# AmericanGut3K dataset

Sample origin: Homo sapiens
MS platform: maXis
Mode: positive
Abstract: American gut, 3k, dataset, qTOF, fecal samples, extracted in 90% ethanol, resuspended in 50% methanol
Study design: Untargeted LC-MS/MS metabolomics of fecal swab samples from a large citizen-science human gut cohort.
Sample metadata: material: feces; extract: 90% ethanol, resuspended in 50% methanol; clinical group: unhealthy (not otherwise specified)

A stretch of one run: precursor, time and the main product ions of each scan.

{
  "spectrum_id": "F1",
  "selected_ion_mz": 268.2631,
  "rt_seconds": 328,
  "mz": [92.082, 98.983, 111.119, 123.114, 137.126, 186.045, 193.180, 205.080, 211.203, 268.261],
  "intensity": [10, 8, 8, 11, 7, 6, 7, 8, 6, 100]
}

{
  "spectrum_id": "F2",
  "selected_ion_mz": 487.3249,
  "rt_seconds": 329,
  "mz": [89.056, 90.061, 139.070, 146.059, 159.117, 209.112, 232.073, 247.171, 260.007, 365.116, 366.104, 366.152, 413.251, 419.172, 424.181, 426.139, 442.191, 444.142, 461.196, 467.191, 485.232, 487.326],
  "intensity": [9, 9, 9, 12, 9, 13, 9, 11, 9, 10, 10, 15, 10, 22, 12, 16, 17, 11, 12, 10, 9, 100]
}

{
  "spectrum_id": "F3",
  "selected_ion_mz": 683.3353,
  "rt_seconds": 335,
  "mz": [89.055, 127.032, 146.093, 157.119, 177.113, 187.153, 211.099, 217.268, 243.149, 327.201, 335.164, 349.261, 357.150, 358.151, 369.156, 371.164, 372.167, 441.247, 569.315, 679.449, 680.405, 680.474],
  "intensity": [7, 6, 9, 10, 8, 8, 10, 8, 9, 7, 7, 6, 100, 14, 6, 71, 24, 8, 7, 8, 7, 9]
}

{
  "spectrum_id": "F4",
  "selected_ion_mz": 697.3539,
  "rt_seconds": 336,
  "mz": [89.058, 143.084, 188.098, 199.090, 235.132, 275.158, 287.177, 335.160, 335.186, 343.125, 349.186, 357.147, 367.211, 371.163, 372.160, 373.161, 405.180, 417.290, 419.183, 586.025, 610.576, 693.440],
  "intensity": [17, 11, 11, 8, 9, 9, 10, 17, 11, 9, 9, 43, 11, 100, 13, 8, 11, 10, 9, 12, 11, 9]
}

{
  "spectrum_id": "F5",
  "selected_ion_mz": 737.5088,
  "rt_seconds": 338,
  "mz": [117.091, 133.089, 171.033, 184.072, 185.077, 212.157, 271.781, 371.176, 404.208, 413.116, 419.161, 427.141, 596.646, 660.377, 682.612, 692.064, 717.310, 731.357, 734.360, 735.378, 735.467, 737.505],
  "intensity": [4, 6, 5, 6, 4, 4, 5, 6, 4, 4, 4, 5, 5, 7, 5, 4, 4, 4, 5, 5, 11, 100]
}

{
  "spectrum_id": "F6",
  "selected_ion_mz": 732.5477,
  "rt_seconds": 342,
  "mz": [89.058, 125.090, 133.082, 133.102, 175.135, 184.075, 198.120, 231.154, 253.109, 270.266, 359.249, 371.171, 372.166, 426.290, 440.289, 498.579, 551.296, 603.118, 629.748, 639.431, 714.352, 732.556],
  "intensity": [17, 22, 18, 21, 37, 24, 19, 16, 18, 20, 19, 32, 21, 22, 19, 22, 17, 20, 18, 23, 18, 100]
}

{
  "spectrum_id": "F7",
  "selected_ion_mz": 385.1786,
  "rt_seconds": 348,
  "mz": [97.063, 145.011, 167.108, 173.050, 251.076, 314.195, 340.132, 342.207, 351.025, 360.237, 361.216, 365.252, 382.227, 383.067, 383.160, 385.179],
  "intensity": [6, 7, 5, 13, 4, 7, 5, 6, 9, 13, 5, 7, 7, 8, 5, 100]
}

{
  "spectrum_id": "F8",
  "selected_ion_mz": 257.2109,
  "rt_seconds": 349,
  "mz": [83.084, 85.100, 95.085, 103.077, 109.094, 123.116, 150.105, 151.085, 155.011, 165.165, 169.088, 183.184, 186.062, 188.069, 219.193, 257.213],
  "intensity": [7, 11, 11, 4, 5, 4, 7, 6, 5, 5, 4, 14, 5, 7, 4, 100]
}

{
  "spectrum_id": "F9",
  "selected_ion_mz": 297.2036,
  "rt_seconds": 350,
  "mz": [90.973, 95.087, 125.060, 139.078, 155.017, 155.137, 156.148, 156.174, 183.136, 240.202, 244.217, 259.192, 263.159, 279.219, 281.256, 293.159, 297.205],
  "intensity": [9, 5, 8, 5, 5, 13, 6, 9, 7, 5, 7, 9, 6, 5, 11, 12, 100]
}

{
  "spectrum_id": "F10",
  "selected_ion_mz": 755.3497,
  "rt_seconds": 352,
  "mz": [89.061, 117.088, 157.097, 190.110, 211.160, 243.136, 267.116, 356.998, 371.173, 455.245, 532.373, 550.689, 573.307, 593.343, 633.330, 694.345, 713.378, 736.437, 752.404, 753.360, 753.522, 755.342],
  "intensity": [15, 10, 10, 10, 10, 10, 12, 10, 10, 10, 13, 16, 10, 10, 10, 14, 10, 13, 24, 100, 10, 63]
}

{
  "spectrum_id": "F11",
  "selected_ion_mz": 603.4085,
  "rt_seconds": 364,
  "mz": [79.053, 89.060, 91.055, 119.083, 133.085, 133.102, 155.099, 177.119, 187.145, 191.768, 210.130, 341.300, 347.163, 349.237, 409.270, 469.276, 529.297, 530.298, 562.375, 581.023, 601.396, 603.405],
  "intensity": [6, 9, 7, 7, 6, 5, 7, 5, 7, 5, 6, 9, 5, 7, 6, 8, 8, 5, 6, 7, 9, 100]
}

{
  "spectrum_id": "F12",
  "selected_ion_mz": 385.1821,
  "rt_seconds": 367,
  "mz": [85.054, 93.065, 97.061, 105.028, 145.093, 147.084, 162.073, 195.821, 207.091, 239.232, 325.174, 342.233, 360.234, 367.143, 367.234, 382.220, 383.254, 385.177],
  "intensity": [6, 5, 5, 5, 7, 6, 5, 4, 7, 6, 6, 4, 4, 6, 4, 4, 6, 100]
}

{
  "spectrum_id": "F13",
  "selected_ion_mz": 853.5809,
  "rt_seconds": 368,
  "mz": [86.098, 89.061, 118.100, 133.084, 146.095, 166.093, 191.110, 212.066, 240.912, 259.103, 333.920, 367.422, 379.734, 489.039, 493.246, 613.299, 736.075, 736.408, 849.439, 849.665, 851.418, 853.584],
  "intensity": [7, 10, 8, 11, 9, 7, 7, 10, 6, 7, 8, 7, 6, 7, 6, 6, 9, 8, 11, 9, 9, 100]
}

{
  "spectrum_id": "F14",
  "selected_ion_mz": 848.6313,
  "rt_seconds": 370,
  "mz": [89.058, 131.066, 170.047, 177.115, 178.117, 225.132, 353.196, 362.231, 385.177, 495.705, 505.210, 506.212, 507.214, 600.109, 627.408, 661.370, 770.193, 781.818, 831.599, 832.601, 845.508, 848.636],
  "intensity": [33, 24, 36, 43, 28, 18, 21, 18, 20, 22, 24, 23, 33, 27, 23, 25, 21, 19, 22, 21, 23, 100]
}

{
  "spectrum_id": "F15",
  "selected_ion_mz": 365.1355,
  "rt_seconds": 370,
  "mz": [84.079, 110.101, 115.017, 119.082, 127.051, 163.152, 258.250, 261.189, 282.118, 305.060, 323.221, 333.792, 347.122, 363.213, 365.138],
  "intensity": [4, 6, 7, 5, 7, 7, 6, 6, 8, 8, 4, 8, 4, 15, 100]
}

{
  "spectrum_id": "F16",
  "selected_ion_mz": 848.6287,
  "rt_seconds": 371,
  "mz": [89.059, 117.093, 131.070, 133.083, 165.089, 175.134, 176.137, 184.159, 190.040, 271.151, 493.298, 520.663, 523.389, 701.358, 786.306, 810.890, 820.215, 835.493, 842.815, 844.253, 845.534, 848.620],
  "intensity": [19, 26, 13, 16, 12, 22, 15, 17, 13, 24, 13, 15, 13, 16, 13, 15, 14, 13, 19, 13, 16, 100]
}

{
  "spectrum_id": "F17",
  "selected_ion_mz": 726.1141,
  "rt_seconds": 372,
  "mz": [89.059, 102.068, 124.080, 133.086, 144.078, 166.090, 168.109, 177.113, 221.136, 247.208, 254.148, 279.820, 291.231, 348.805, 363.710, 385.179, 386.188, 633.453, 723.428, 724.132, 724.479, 726.118],
  "intensity": [100, 14, 17, 59, 17, 30, 13, 32, 13, 22, 18, 10, 14, 11, 11, 31, 11, 12, 12, 16, 25, 39]
}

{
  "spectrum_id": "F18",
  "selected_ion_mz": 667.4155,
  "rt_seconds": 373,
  "mz": [87.042, 89.060, 102.068, 117.091, 124.079, 133.085, 146.090, 155.098, 166.092, 177.112, 188.077, 188.103, 221.139, 232.130, 247.206, 254.136, 311.197, 363.179, 660.419, 665.421, 665.760, 667.413],
  "intensity": [12, 45, 19, 13, 25, 100, 17, 13, 20, 37, 11, 13, 48, 12, 27, 14, 12, 12, 17, 16, 57, 88]
}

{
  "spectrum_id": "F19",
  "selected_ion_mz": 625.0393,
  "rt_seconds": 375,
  "mz": [89.059, 133.085, 177.112, 540.005, 622.029, 623.035, 623.382, 625.036],
  "intensity": [4, 5, 4, 6, 100, 19, 4, 13]
}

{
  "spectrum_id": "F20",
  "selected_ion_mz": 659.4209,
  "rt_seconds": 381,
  "mz": [85.099, 87.042, 89.060, 121.063, 124.080, 133.086, 146.093, 175.096, 177.113, 188.105, 199.124, 221.140, 227.202, 247.206, 291.230, 451.236, 650.403, 650.906, 651.410, 656.440, 656.942, 659.423],
  "intensity": [16, 17, 86, 28, 19, 62, 15, 12, 56, 13, 26, 29, 13, 16, 21, 15, 21, 23, 15, 23, 23, 100]
}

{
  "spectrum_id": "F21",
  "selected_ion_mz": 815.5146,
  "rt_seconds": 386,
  "mz": [89.058, 121.064, 168.105, 184.074, 221.138, 247.210, 276.158, 291.234, 303.190, 317.947, 497.879, 729.425, 811.414, 811.568, 811.979, 812.419, 812.495, 812.570, 813.013, 813.512, 813.695, 815.515],
  "intensity": [3, 2, 1, 12, 2, 2, 1, 1, 1, 1, 2, 1, 4, 6, 2, 3, 2, 4, 2, 2, 3, 100]
}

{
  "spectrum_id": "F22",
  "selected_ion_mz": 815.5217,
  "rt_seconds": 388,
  "mz": [89.059, 124.080, 133.088, 177.113, 184.072, 190.118, 291.228, 292.236, 345.873, 368.222, 582.364, 729.405, 811.372, 811.410, 811.559, 811.627, 812.406, 812.563, 813.010, 813.489, 813.677, 815.513],
  "intensity": [3, 3, 8, 3, 30, 2, 2, 2, 2, 2, 2, 2, 2, 2, 5, 2, 7, 2, 3, 2, 8, 100]
}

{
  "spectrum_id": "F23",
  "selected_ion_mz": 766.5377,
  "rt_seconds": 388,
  "mz": [89.062, 103.037, 121.067, 133.084, 144.077, 165.091, 175.101, 177.111, 199.131, 221.131, 243.116, 265.159, 305.247, 749.496, 763.419, 763.449, 763.524, 763.964, 764.424, 764.531, 764.836, 766.531],
  "intensity": [14, 10, 11, 54, 16, 14, 10, 12, 14, 10, 9, 10, 12, 19, 19, 25, 20, 12, 14, 16, 10, 100]
}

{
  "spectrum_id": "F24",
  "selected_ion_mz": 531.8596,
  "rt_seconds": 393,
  "mz": [89.059, 133.084, 133.113, 161.137, 177.110, 188.106, 210.118, 221.135, 222.147, 239.145, 247.200, 305.264, 351.253, 377.216, 439.264, 439.752, 515.682, 523.350, 523.845, 529.327, 529.816, 531.868],
  "intensity": [73, 100, 15, 17, 31, 23, 24, 23, 20, 19, 19, 17, 20, 15, 34, 15, 16, 33, 40, 54, 21, 53]
}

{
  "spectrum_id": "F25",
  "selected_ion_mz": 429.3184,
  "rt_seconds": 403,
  "mz": [189.165, 324.326, 325.329, 403.294, 427.389, 429.319],
  "intensity": [1, 12, 2, 1, 2, 100]
}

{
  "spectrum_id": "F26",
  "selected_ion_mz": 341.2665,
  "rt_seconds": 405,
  "mz": [106.082, 161.136, 171.012, 185.100, 189.061, 215.049, 233.149, 240.240, 256.078, 280.260, 282.274, 296.295, 305.106, 323.270, 326.308, 338.271, 339.211, 339.253, 341.265],
  "intensity": [1, 2, 2, 1, 1, 1, 1, 2, 2, 2, 2, 2, 1, 1, 2, 2, 2, 2, 100]
}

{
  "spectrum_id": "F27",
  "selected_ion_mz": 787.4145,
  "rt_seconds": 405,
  "mz": [87.041, 133.087, 177.112, 184.073, 185.078, 210.116, 229.806, 245.141, 283.265, 309.254, 309.286, 442.719, 569.311, 609.363, 783.405, 783.495, 784.143, 784.438, 784.476, 785.489, 785.652, 787.417],
  "intensity": [5, 11, 4, 100, 7, 6, 4, 4, 10, 4, 7, 4, 4, 5, 7, 7, 7, 7, 7, 9, 5, 27]
}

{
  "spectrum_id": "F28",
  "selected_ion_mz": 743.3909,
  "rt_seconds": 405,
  "mz": [89.064, 99.077, 124.080, 133.085, 155.098, 177.115, 184.076, 199.169, 248.119, 264.274, 271.275, 283.267, 405.016, 430.963, 739.793, 740.198, 740.429, 740.661, 740.938, 741.437, 741.498, 743.384],
  "intensity": [25, 8, 9, 34, 11, 22, 12, 9, 9, 9, 9, 23, 9, 14, 13, 18, 40, 9, 13, 13, 9, 100]
}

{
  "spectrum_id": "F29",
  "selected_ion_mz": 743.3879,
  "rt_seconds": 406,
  "mz": [87.041, 89.060, 133.086, 177.111, 184.074, 188.102, 232.129, 283.264, 284.263, 289.164, 374.743, 462.917, 486.037, 726.611, 728.498, 734.633, 739.114, 740.445, 741.066, 741.130, 741.503, 743.386],
  "intensity": [12, 30, 30, 17, 12, 18, 16, 23, 12, 15, 13, 13, 16, 13, 15, 13, 13, 29, 14, 18, 19, 100]
}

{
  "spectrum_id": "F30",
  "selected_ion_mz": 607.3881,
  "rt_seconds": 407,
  "mz": [89.058, 102.066, 124.077, 131.089, 133.086, 170.085, 177.109, 199.129, 221.141, 291.232, 300.214, 309.184, 315.291, 316.210, 371.794, 517.326, 517.509, 604.454, 604.913, 605.105, 605.420, 607.389],
  "intensity": [16, 11, 6, 6, 21, 6, 14, 13, 13, 8, 8, 10, 8, 8, 7, 7, 6, 7, 18, 18, 24, 100]
}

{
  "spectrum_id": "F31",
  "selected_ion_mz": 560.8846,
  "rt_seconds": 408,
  "mz": [89.057, 113.133, 117.092, 118.924, 124.085, 133.085, 161.128, 177.114, 210.123, 232.129, 243.158, 259.250, 265.163, 311.212, 315.293, 321.245, 330.905, 345.233, 461.267, 550.406, 552.368, 552.870],
  "intensity": [44, 17, 25, 18, 17, 61, 18, 31, 30, 23, 17, 21, 26, 17, 17, 17, 18, 17, 29, 22, 100, 38]
}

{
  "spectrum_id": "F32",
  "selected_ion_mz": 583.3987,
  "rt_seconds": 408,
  "mz": [89.059, 121.063, 123.118, 133.086, 177.111, 186.124, 265.145, 266.183, 267.154, 339.223, 345.748, 401.271, 453.336, 461.283, 462.290, 521.306, 522.316, 574.385, 580.357, 580.408, 581.328, 583.401],
  "intensity": [26, 5, 9, 5, 13, 6, 5, 5, 5, 5, 5, 8, 5, 21, 12, 22, 9, 22, 7, 8, 100, 15]
}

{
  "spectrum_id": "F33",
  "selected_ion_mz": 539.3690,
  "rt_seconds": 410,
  "mz": [89.060, 133.084, 155.103, 175.135, 177.111, 188.101, 221.135, 241.141, 254.144, 268.216, 298.175, 330.746, 333.188, 439.251, 481.272, 527.889, 528.374, 530.309, 530.358, 530.861, 531.341, 539.364],
  "intensity": [100, 45, 22, 22, 48, 26, 22, 16, 18, 17, 26, 16, 30, 28, 16, 32, 19, 18, 53, 47, 16, 20]
}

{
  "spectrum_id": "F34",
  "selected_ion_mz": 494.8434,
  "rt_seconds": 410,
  "mz": [89.058, 127.144, 131.070, 133.085, 144.074, 166.095, 177.110, 183.208, 188.102, 210.117, 221.132, 232.131, 254.147, 351.203, 384.238, 392.748, 395.224, 435.273, 486.332, 486.836, 487.329, 493.311],
  "intensity": [88, 11, 13, 100, 11, 16, 50, 14, 20, 31, 18, 21, 21, 11, 17, 15, 50, 15, 59, 30, 12, 15]
}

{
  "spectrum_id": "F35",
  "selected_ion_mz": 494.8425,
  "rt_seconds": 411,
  "mz": [89.059, 133.084, 166.092, 177.110, 188.103, 210.117, 221.138, 232.129, 233.133, 254.144, 276.156, 301.220, 375.246, 384.229, 395.223, 395.727, 435.271, 483.859, 486.332, 486.832, 493.309, 494.840],
  "intensity": [100, 95, 48, 60, 42, 46, 28, 28, 23, 30, 28, 23, 17, 15, 53, 23, 19, 28, 62, 55, 20, 23]
}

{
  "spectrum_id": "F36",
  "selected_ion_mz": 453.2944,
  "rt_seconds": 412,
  "mz": [85.099, 89.059, 133.085, 144.077, 155.100, 166.086, 177.116, 183.213, 188.104, 199.123, 210.117, 221.146, 232.133, 265.168, 333.185, 351.200, 351.665, 351.700, 362.727, 442.303, 442.811, 453.294],
  "intensity": [2, 19, 22, 3, 5, 4, 13, 3, 4, 3, 5, 2, 6, 3, 2, 5, 2, 2, 2, 3, 3, 100]
}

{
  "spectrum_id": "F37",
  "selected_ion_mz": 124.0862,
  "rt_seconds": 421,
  "mz": [123.091, 124.041, 124.087],
  "intensity": [10, 5, 100]
}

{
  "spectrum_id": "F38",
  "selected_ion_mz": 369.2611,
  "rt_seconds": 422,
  "mz": [115.071, 147.117, 158.991, 161.135, 173.054, 177.006, 185.007, 204.194, 217.105, 229.143, 286.236, 304.183, 367.256, 367.332, 369.260],
  "intensity": [8, 7, 8, 10, 6, 8, 5, 9, 8, 9, 10, 9, 15, 7, 100]
}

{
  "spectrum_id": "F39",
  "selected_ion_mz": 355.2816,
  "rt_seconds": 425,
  "mz": [79.020, 89.043, 93.039, 95.005, 127.089, 129.077, 131.083, 149.137, 167.180, 226.211, 296.290, 313.253, 313.297, 331.301, 332.305, 336.302, 349.309, 350.317, 352.798, 353.147, 353.236, 355.284],
  "intensity": [3, 2, 2, 1, 2, 2, 1, 2, 2, 2, 2, 1, 7, 31, 6, 2, 2, 3, 2, 2, 1, 100]
}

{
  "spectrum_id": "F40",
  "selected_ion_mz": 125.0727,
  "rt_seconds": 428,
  "mz": [124.034, 124.087, 125.067, 125.089],
  "intensity": [7, 100, 14, 17]
}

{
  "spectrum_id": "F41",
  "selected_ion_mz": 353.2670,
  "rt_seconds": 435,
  "mz": [75.027, 77.006, 85.100, 90.055, 98.985, 100.078, 101.059, 109.098, 113.077, 117.074, 131.089, 138.136, 147.078, 153.168, 213.225, 283.248, 313.294, 331.302, 332.302, 349.300, 351.198, 353.268],
  "intensity": [7, 6, 6, 9, 42, 7, 5, 5, 5, 6, 5, 6, 5, 9, 5, 6, 18, 35, 10, 5, 5, 100]
}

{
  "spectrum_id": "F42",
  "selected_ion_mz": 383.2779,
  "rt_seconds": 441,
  "mz": [101.096, 125.005, 184.079, 381.220, 383.275],
  "intensity": [4, 10, 4, 3, 100]
}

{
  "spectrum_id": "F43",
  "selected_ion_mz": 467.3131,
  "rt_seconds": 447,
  "mz": [81.068, 89.058, 98.985, 102.068, 107.066, 117.094, 133.086, 155.098, 166.089, 177.113, 178.111, 195.108, 199.130, 227.037, 232.139, 325.124, 351.195, 360.209, 456.311, 457.824, 464.832, 467.308],
  "intensity": [4, 25, 3, 8, 4, 5, 23, 11, 6, 32, 6, 4, 5, 4, 5, 4, 4, 4, 6, 4, 6, 100]
}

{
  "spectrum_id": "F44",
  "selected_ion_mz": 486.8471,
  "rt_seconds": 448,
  "mz": [86.058, 133.087, 144.077, 166.093, 167.095, 168.103, 177.112, 188.103, 254.113, 298.677, 351.690, 362.219, 373.215, 373.711, 373.737, 375.195, 381.275, 476.373, 478.335, 478.841, 485.338, 486.852],
  "intensity": [25, 66, 44, 79, 26, 27, 64, 36, 22, 36, 23, 48, 59, 28, 24, 26, 24, 39, 100, 60, 47, 26]
}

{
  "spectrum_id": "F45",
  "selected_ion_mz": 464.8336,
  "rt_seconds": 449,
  "mz": [89.059, 99.080, 117.093, 123.097, 127.144, 133.082, 165.095, 166.078, 188.107, 211.126, 227.197, 232.131, 267.139, 298.174, 299.294, 307.189, 340.712, 351.201, 352.205, 383.313, 408.218, 456.324],
  "intensity": [100, 16, 30, 21, 15, 68, 18, 25, 21, 35, 17, 48, 20, 23, 16, 21, 20, 44, 17, 15, 19, 40]
}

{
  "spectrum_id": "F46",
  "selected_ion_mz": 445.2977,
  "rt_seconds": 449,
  "mz": [89.060, 102.067, 124.079, 133.083, 136.121, 141.158, 163.071, 177.113, 183.175, 186.121, 187.036, 233.133, 278.145, 281.135, 340.209, 386.321, 430.194, 437.242, 439.248, 443.326, 443.370, 445.296],
  "intensity": [30, 5, 16, 11, 7, 5, 4, 6, 10, 6, 5, 6, 5, 5, 4, 5, 5, 5, 5, 10, 6, 100]
}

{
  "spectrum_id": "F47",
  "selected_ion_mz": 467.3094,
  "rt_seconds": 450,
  "mz": [85.102, 89.058, 90.062, 127.149, 133.084, 144.079, 175.126, 184.075, 188.104, 204.111, 205.097, 210.118, 239.154, 257.246, 303.123, 343.308, 351.212, 351.706, 421.376, 423.342, 464.286, 467.312],
  "intensity": [5, 17, 5, 11, 5, 5, 5, 5, 9, 5, 6, 7, 7, 5, 5, 5, 9, 6, 6, 6, 5, 100]
}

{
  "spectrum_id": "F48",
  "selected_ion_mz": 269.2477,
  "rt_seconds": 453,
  "mz": [85.100, 93.067, 97.099, 113.133, 139.121, 149.129, 153.124, 155.133, 177.160, 181.156, 195.067, 211.204, 251.241, 252.248, 254.183, 269.250],
  "intensity": [48, 42, 70, 28, 51, 43, 33, 28, 33, 33, 31, 37, 100, 28, 28, 100]
}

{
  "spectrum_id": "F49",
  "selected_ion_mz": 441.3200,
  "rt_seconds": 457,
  "mz": [245.139, 319.163, 343.301, 412.020, 416.965, 439.217, 439.248, 441.318],
  "intensity": [6, 3, 4, 3, 5, 3, 4, 100]
}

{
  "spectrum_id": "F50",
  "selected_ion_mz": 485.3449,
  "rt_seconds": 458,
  "mz": [95.083, 111.119, 137.097, 201.131, 240.098, 254.131, 271.095, 283.048, 284.817, 289.056, 294.225, 295.233, 361.174, 366.223, 427.328, 427.348, 439.852, 482.385, 482.514, 483.272, 483.356, 485.346],
  "intensity": [2, 2, 2, 1, 3, 1, 1, 2, 2, 1, 3, 2, 1, 2, 1, 2, 1, 1, 2, 2, 2, 100]
}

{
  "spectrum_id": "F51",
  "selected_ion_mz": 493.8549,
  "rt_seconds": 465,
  "mz": [85.062, 87.044, 89.059, 111.116, 144.087, 164.105, 177.112, 181.197, 188.107, 195.121, 210.113, 261.223, 313.294, 319.230, 322.738, 344.266, 362.221, 362.724, 435.362, 455.323, 481.227, 482.176],
  "intensity": [66, 46, 39, 57, 62, 64, 91, 50, 100, 41, 57, 55, 54, 41, 61, 64, 43, 52, 41, 39, 39, 50]
}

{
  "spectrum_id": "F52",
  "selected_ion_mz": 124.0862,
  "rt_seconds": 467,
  "mz": [123.091, 123.919, 124.038, 124.065, 124.087],
  "intensity": [11, 1, 3, 3, 100]
}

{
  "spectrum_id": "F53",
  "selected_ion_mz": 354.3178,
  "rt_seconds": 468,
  "mz": [75.027, 85.050, 99.060, 103.057, 111.060, 117.060, 125.130, 141.113, 145.099, 163.114, 217.196, 243.162, 295.275, 310.336, 313.292, 331.235, 331.303, 332.305, 333.290, 334.248, 336.328, 354.321],
  "intensity": [7, 12, 7, 9, 8, 7, 11, 8, 10, 8, 10, 7, 8, 9, 37, 7, 100, 20, 7, 9, 6, 61]
}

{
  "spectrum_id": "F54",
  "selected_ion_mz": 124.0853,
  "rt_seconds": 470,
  "mz": [84.062, 94.046, 124.086],
  "intensity": [2, 2, 100]
}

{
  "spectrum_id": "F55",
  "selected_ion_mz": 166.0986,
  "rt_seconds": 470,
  "mz": [84.040, 97.074, 120.081, 124.089, 125.069, 125.086, 148.087, 166.098],
  "intensity": [6, 7, 7, 88, 13, 7, 5, 100]
}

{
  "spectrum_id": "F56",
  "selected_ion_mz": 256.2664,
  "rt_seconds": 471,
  "mz": [123.110, 155.018, 163.152, 172.044, 178.105, 213.251, 218.894, 232.996, 256.263],
  "intensity": [5, 7, 16, 8, 10, 7, 9, 10, 100]
}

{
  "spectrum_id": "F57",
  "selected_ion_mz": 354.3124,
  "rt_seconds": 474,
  "mz": [77.006, 89.045, 95.014, 97.101, 107.052, 111.062, 113.074, 113.135, 131.088, 147.082, 149.129, 174.186, 180.080, 212.240, 268.262, 295.286, 313.297, 319.388, 331.302, 332.306, 333.294, 350.313],
  "intensity": [8, 8, 12, 7, 10, 15, 8, 6, 23, 8, 6, 7, 7, 9, 9, 13, 28, 8, 100, 49, 8, 12]
}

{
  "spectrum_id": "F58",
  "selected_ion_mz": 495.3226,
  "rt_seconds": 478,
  "mz": [89.062, 99.118, 107.070, 123.114, 133.085, 134.085, 177.110, 188.105, 210.121, 249.254, 250.178, 267.177, 267.264, 274.143, 311.294, 312.300, 327.209, 349.009, 352.218, 361.332, 493.343, 495.322],
  "intensity": [11, 5, 4, 4, 5, 3, 10, 3, 5, 4, 3, 8, 4, 5, 43, 8, 5, 3, 5, 4, 5, 100]
}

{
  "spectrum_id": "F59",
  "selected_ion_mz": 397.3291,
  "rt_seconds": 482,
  "mz": [89.059, 155.012, 177.170, 184.073, 186.988, 187.124, 207.177, 224.169, 236.241, 261.197, 283.261, 315.791, 331.250, 349.268, 376.225, 377.308, 385.803, 385.836, 397.328],
  "intensity": [6, 5, 6, 5, 6, 6, 5, 7, 4, 5, 6, 6, 5, 5, 9, 8, 8, 7, 100]
}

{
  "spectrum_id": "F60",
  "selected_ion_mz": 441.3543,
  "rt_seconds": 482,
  "mz": [111.120, 160.910, 162.949, 177.162, 262.024, 311.297, 347.164, 407.365, 423.356, 438.495, 439.290, 439.354, 441.358],
  "intensity": [8, 11, 5, 9, 7, 6, 11, 7, 11, 23, 7, 6, 100]
}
